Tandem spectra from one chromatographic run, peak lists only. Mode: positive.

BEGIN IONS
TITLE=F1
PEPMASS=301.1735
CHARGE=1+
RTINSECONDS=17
284.1104 41
266.1002 61
245.0744 188
222.1104 45
203.0540 32
202.0694 37
201.0616 61
191.0409 55
187.0582 75
186.1131 106
185.9600 41
184.9805 37
182.0791 174
177.0615 34
176.0662 113
171.0767 42
152.0684 32
143.0319 176
138.9072 53
118.0865 999
82.9451 135
80.9480 630
END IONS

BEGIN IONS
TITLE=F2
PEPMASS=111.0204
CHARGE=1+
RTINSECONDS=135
105.0034 31
98.0073 135
97.0096 318
89.0020 360
88.0043 999
87.0041 397
83.0604 41
79.0181 31
78.9992 39
77.9990 96
70.0654 32
END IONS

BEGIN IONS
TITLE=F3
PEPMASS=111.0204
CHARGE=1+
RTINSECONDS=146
105.0035 33
98.0073 139
97.0096 350
89.0020 450
88.0043 999
87.0041 440
78.9993 33
77.9990 99
END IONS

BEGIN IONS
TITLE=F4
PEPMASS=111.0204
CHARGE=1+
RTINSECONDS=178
98.0073 152
97.0096 324
89.0020 457
88.0043 999
87.0041 342
78.9992 42
77.9990 93
END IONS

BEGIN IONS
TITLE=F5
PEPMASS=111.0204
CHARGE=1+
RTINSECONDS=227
98.0073 126
97.0096 311
89.0020 450
88.0043 999
87.0042 212
78.9992 37
77.9990 51
END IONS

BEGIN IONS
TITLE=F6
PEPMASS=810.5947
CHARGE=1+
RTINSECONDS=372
184.0738 999
146.9821 426
125.0000 36
95.0856 49
89.0598 40
86.0966 278
59.0497 33
57.0703 34
END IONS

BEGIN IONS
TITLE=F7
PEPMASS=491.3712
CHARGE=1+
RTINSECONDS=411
491.3712 999
446.4480 39
373.9798 49
348.9291 39
269.1496 78
268.1417 102
267.7769 40
267.1347 45
246.8188 53
211.0715 101
191.7754 39
134.0469 35
97.1015 34
95.0858 66
67.0547 45
END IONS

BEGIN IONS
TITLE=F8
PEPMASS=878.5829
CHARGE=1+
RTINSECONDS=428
488.3354 31
185.0774 77
184.0738 999
146.9821 508
125.0003 53
95.0856 39
86.0966 347
81.0700 43
END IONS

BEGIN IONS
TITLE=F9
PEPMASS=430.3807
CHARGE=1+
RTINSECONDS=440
430.3807 494
205.1228 130
166.0943 114
165.0913 999
164.0834 447
136.0888 44
END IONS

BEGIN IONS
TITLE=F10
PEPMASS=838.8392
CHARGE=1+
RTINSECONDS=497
430.9141 40
362.9266 138
227.9550 34
226.9516 999
184.0738 207
158.9642 596
146.9820 48
91.8887 34
90.9767 451
86.0966 88
END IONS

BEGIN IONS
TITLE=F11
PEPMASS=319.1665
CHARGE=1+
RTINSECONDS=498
319.1667 999
252.8762 100
250.9157 59
222.9208 30
184.8893 770
90.9767 290
64.9777 48
END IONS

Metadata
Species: Homo sapiens
Acquired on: Q Exactive
Study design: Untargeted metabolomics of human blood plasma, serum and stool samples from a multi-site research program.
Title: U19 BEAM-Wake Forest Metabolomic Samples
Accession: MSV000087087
